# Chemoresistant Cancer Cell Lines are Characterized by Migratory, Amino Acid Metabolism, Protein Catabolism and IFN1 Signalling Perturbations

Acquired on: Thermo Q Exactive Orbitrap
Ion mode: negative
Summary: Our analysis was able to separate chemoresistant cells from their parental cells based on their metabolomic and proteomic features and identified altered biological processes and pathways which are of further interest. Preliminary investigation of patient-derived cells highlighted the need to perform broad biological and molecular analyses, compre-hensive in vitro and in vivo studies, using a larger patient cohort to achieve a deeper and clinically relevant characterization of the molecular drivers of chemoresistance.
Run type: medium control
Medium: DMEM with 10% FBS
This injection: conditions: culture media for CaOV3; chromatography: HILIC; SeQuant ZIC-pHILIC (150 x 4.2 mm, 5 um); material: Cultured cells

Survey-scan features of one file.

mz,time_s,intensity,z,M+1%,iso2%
96.935,25,4.9e6,-,-,-
96.935,32,5.0e6,-,-,-
96.935,37,5.2e6,-,-,-
96.935,54,5.2e6,-,-,-
96.935,79,5.2e6,-,-,-
96.935,88,5.6e6,-,-,-
96.935,98,5.3e6,-,-,-
96.935,103,5.0e6,-,-,-
96.935,111,5.4e6,-,-,-
96.935,138,5.1e6,-,-,-
96.935,142,5.1e6,-,-,-
96.935,161,5.6e6,-,-,-
273.127,182,2.1e7,2,29,-
134.865,185,4.3e7,-,-,-
132.868,185,4.1e7,-,-,-
136.863,186,1.6e7,-,-,-
339.199,186,1.1e7,1,24,-
524.865,187,5.6e6,-,-,-
326.186,187,3.7e6,-,-,-
526.863,188,4.3e6,-,-,-
755.043,188,3.0e6,-,-,-
488.967,189,4.6e7,1,12,9
325.183,190,1.5e7,-,-,-
283.315,190,3.6e6,-,-,-
327.148,191,1.3e7,1,20,-
365.043,191,1.0e7,-,-,-
311.295,191,9.0e6,1,26,-
785.275,191,3.2e6,-,-,-
426.967,191,5.7e8,1,9,5
311.168,191,2.0e7,-,-,-
593.223,191,1.2e7,-,-,-
595.222,191,7.0e6,-,-,-
363.046,192,1.4e7,-,-,-
717.482,192,4.4e6,-,-,-
265.092,193,8.5e6,-,-,-
693.121,193,6.1e6,-,-,-
265.209,193,4.4e6,-,-,-
531.302,194,2.8e7,1,37,-
303.232,194,1.1e7,1,29,-
297.152,194,1.1e7,-,-,-
95.952,194,1.0e7,-,-,-
641.571,194,8.0e6,-,-,-
594.227,194,3.9e6,-,-,-
305.248,194,3.9e6,-,-,-
625.458,194,3.2e6,-,-,-
265.147,195,3.4e9,1,13,4
284.267,195,1.7e8,-,-,-
312.730,195,3.7e7,-,-,-
623.455,195,3.1e7,-,-,-
96.960,195,2.1e7,-,-,-
327.232,195,6.4e6,-,-,-
96.956,195,5.5e6,-,-,-
802.218,196,1.1e7,1,38,-
336.327,196,5.1e6,-,-,-
329.249,196,4.2e6,-,-,-
402.293,196,4.0e6,-,-,-
281.248,197,3.9e7,-,-,-
269.248,197,1.4e7,-,-,-
265.109,197,9.6e6,-,-,-
312.171,197,4.4e6,-,-,-
642.574,197,3.7e6,-,-,-
418.316,197,3.7e6,-,-,-
854.941,197,3.4e6,-,-,-
624.458,198,1.1e7,-,-,-
533.301,198,4.6e6,-,-,-
375.272,198,3.3e6,-,-,-
283.264,199,8.4e8,-,-,-
613.540,199,1.8e7,-,-,-
401.663,199,1.1e7,-,-,-
326.973,199,5.7e6,-,-,-
95.949,199,3.0e6,-,-,-
285.270,200,2.0e7,-,-,-
253.217,200,8.5e6,-,-,-
265.099,200,8.1e6,-,-,-
255.260,200,7.4e6,-,-,-
393.277,200,4.0e6,-,-,-
596.428,200,3.7e6,-,-,-
255.187,200,3.6e6,-,-,-
357.300,201,4.7e7,1,27,-
687.576,201,1.3e7,1,49,-
279.232,201,8.1e6,-,-,-
659.546,201,8.1e6,-,-,-
283.296,201,5.5e6,-,-,-
256.236,201,2.0e8,-,-,-
329.269,201,4.2e7,-,-,-
585.509,201,1.0e7,1,47,-
715.608,201,8.5e6,1,55,-
282.251,201,7.8e6,-,-,-
614.543,201,7.8e6,-,-,-
248.080,201,5.7e6,-,-,-
375.311,201,5.6e6,-,-,-
403.305,201,4.2e6,-,-,-
447.133,201,3.6e6,-,-,-
270.251,201,2.9e6,-,-,-
640.399,202,5.9e7,1,39,-
436.244,202,1.6e7,-,-,-
401.290,202,1.5e7,-,-,-
241.217,202,1.3e7,1,23,-
595.423,202,7.5e6,-,-,-
297.243,202,4.6e6,-,-,-
267.232,202,3.1e6,-,-,-
255.284,202,3.0e6,-,-,-
255.269,203,4.4e6,-,-,-
255.232,205,1.1e9,-,-,-
227.201,205,8.3e7,1,16,-
277.180,205,1.6e7,-,-,-
257.239,206,2.0e7,-,-,-
330.272,206,1.1e7,-,-,-
347.279,206,6.9e6,-,-,-
239.128,206,5.3e6,-,-,-
373.259,207,1.4e7,-,-,-
365.245,207,4.1e6,-,-,-
199.170,208,2.5e7,1,18,-
390.286,208,6.1e6,-,-,-
255.255,208,5.3e6,-,-,-
437.249,208,4.4e6,-,-,-
660.548,208,3.4e6,-,-,-
293.176,209,1.4e7,-,-,-
374.244,210,6.7e7,1,26,4
385.295,210,3.0e6,-,-,-
219.175,211,2.5e7,1,18,-
205.159,212,8.2e6,-,-,-
183.139,212,6.8e6,-,-,-
366.120,215,1.5e7,-,-,-
171.139,215,9.1e6,1,13,-
631.272,216,4.3e6,1,40,-
367.113,216,4.1e6,-,-,-
365.117,218,8.9e7,-,-,-
253.144,218,4.1e6,-,-,-
287.139,218,3.7e6,-,-,-
723.424,219,3.6e6,-,-,-
582.340,221,3.7e6,-,-,-
695.563,221,3.3e6,1,56,-
157.123,222,2.8e7,1,9,-
209.094,223,1.3e7,-,-,-
584.355,224,4.5e6,1,48,-
417.154,225,3.7e6,1,25,-
691.398,229,1.1e7,1,39,13
663.367,229,5.9e6,1,40,-
336.089,229,3.3e6,-,-,-
333.091,231,4.1e8,1,18,4
192.048,231,1.1e8,1,11,4
289.101,231,2.5e7,1,21,4
667.189,231,1.7e7,1,39,17
430.989,231,1.1e7,1,19,78
599.246,231,5.0e6,1,31,-
729.110,232,5.6e6,1,35,76
143.107,233,8.6e6,1,12,-
556.324,233,6.9e6,-,-,-
413.023,233,2.9e6,1,26,-
725.382,235,7.4e6,1,49,19
138.860,239,3.2e6,-,-,-
307.111,240,3.0e6,-,-,-
391.284,241,1.0e8,1,26,4
242.176,241,6.2e6,-,-,-
201.149,244,1.7e8,1,13,1
132.868,248,6.0e7,-,-,-
129.092,251,4.1e6,1,10,-
134.865,252,6.8e7,-,-,-
136.863,252,2.2e7,-,-,-
187.007,252,2.8e6,-,-,-
159.886,256,3.1e6,-,-,-
156.066,259,6.0e6,1,9,-
513.328,262,3.8e6,-,-,-
234.761,264,2.5e7,-,-,-
230.766,264,1.9e7,-,-,-
451.328,266,3.6e6,1,30,-
514.324,267,5.7e6,-,-,-
96.935,267,3.4e6,-,-,-
232.763,267,3.4e7,-,-,-
236.758,267,9.2e6,-,-,-
474.627,267,4.6e6,-,-,-
350.117,268,1.7e7,1,18,4
242.186,268,5.7e6,-,-,-
216.830,268,3.9e6,-,-,-
115.076,269,2.0e7,1,7,-
214.832,269,1.0e7,-,-,-
212.834,269,8.4e6,-,-,-
129.055,269,8.0e6,1,7,-
323.106,269,4.0e6,1,18,-
174.023,269,2.9e6,-,-,-
192.066,270,1.8e7,1,11,-
513.153,270,1.6e7,1,29,-
452.095,270,6.2e6,1,23,-
298.189,270,5.2e6,-,-,-
241.119,270,2.9e6,-,-,-
597.385,270,2.8e6,-,-,-
225.160,272,1.6e7,1,12,11
96.935,277,3.5e6,-,-,-
96.935,285,3.9e6,-,-,-
371.218,286,8.2e6,1,21,4
114.901,287,1.9e7,-,-,-
118.904,287,1.8e7,-,-,-
120.901,287,6.0e6,-,-,-
116.907,290,1.8e7,-,-,-
116.899,293,1.5e7,-,-,-
118.897,296,3.6e6,-,-,-
214.797,298,9.6e6,-,-,-
212.800,298,6.4e6,-,-,-
209.827,298,4.0e6,-,-,-
